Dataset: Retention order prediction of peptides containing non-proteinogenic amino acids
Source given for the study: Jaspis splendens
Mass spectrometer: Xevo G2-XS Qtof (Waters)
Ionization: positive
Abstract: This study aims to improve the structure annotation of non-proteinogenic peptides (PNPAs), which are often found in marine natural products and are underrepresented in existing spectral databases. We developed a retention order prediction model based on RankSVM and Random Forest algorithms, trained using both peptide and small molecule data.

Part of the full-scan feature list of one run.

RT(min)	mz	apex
9.21	90.507	7.6e2
9.22	266.129	1.3e3
9.25	266.130	1.8e3
9.26	268.140	7.6e2
9.27	111.019	8.7e2
9.27	267.137	2.8e3
9.27	99.514	8.9e2
9.29	90.512	8.8e2
9.31	266.127	1.2e3
9.32	90.506	8.5e2
9.37	111.019	1.3e3
9.37	111.028	1.0e3
9.39	99.511	6.7e2
9.41	90.509	7.8e2
9.44	404.203	8.2e2
9.44	403.203	1.8e3
9.45	111.022	8.5e2
9.45	99.512	7.7e2
9.46	399.326	7.1e2
9.46	768.492	9.0e2
9.47	217.193	7.8e2
9.47	111.020	7.6e2
9.48	381.314	1.4e3
9.48	325.109	1.3e3
9.49	1534.990	8.2e2
9.49	1179.222	7.1e2
9.49	929.544	8.0e2
9.50	404.705	1.0e3
9.50	189.165	7.3e2
9.50	1534.970	8.9e2
9.50	784.528	1.1e3
9.50	399.325	8.2e2
9.50	409.376	1.0e3
9.51	163.060	7.1e2
9.51	1047.837	7.3e2
9.51	765.472	9.2e2
9.51	769.508	8.5e2
9.51	1091.598	7.6e2
9.52	432.723	7.9e2
9.52	786.952	7.5e2
9.52	750.487	2.5e3
9.52	1209.882	1.1e3
9.52	409.373	1.0e3
9.52	1534.672	6.7e2
9.53	1179.197	1.0e3
9.53	751.490	8.7e2
9.53	404.703	1.1e3
9.53	1533.987	9.8e2
9.53	885.769	6.7e2
9.53	1180.198	7.6e2
9.53	765.471	1.0e3
9.53	1209.864	9.9e2
9.54	1562.954	7.5e2
9.54	786.447	7.4e2
9.54	147.115	8.7e2
9.55	403.205	4.6e3
9.55	189.164	8.5e2
9.55	1179.191	7.6e2
9.55	217.195	1.8e3
9.55	409.377	9.6e2
9.55	404.708	8.6e2
9.55	930.545	6.8e2
9.55	1091.598	9.3e2
9.55	1048.824	9.0e2
9.55	1178.703	6.9e2
9.56	1534.318	7.2e2
9.56	399.325	9.1e2
9.56	405.202	6.6e2
9.56	784.520	1.4e3
9.57	768.497	3.1e3
9.57	786.456	8.7e2
9.57	1179.201	1.2e3
9.58	767.494	6.1e3
9.58	409.376	1.2e3
9.58	1179.701	1.1e3
9.58	145.049	9.0e2
9.58	929.546	1.4e3
9.58	795.458	8.5e2
9.58	785.530	6.8e2
9.59	425.377	1.5e4
9.59	207.173	8.8e2
9.59	409.370	8.6e2
9.59	404.204	2.6e3
9.59	1534.671	1.0e3
9.59	189.163	1.0e3
9.59	369.315	7.8e2
9.59	147.116	9.5e2
9.59	163.059	8.5e2
9.59	1150.736	7.8e2
9.60	765.478	1.3e3
9.60	191.179	1.1e3
9.60	796.459	8.5e2
9.60	787.454	8.5e2
9.60	399.324	8.4e2
9.60	930.544	9.5e2
9.60	587.430	5.5e3
9.60	1178.699	1.0e3
9.60	1534.316	9.0e2
9.60	381.315	1.6e3
9.61	487.170	7.7e2
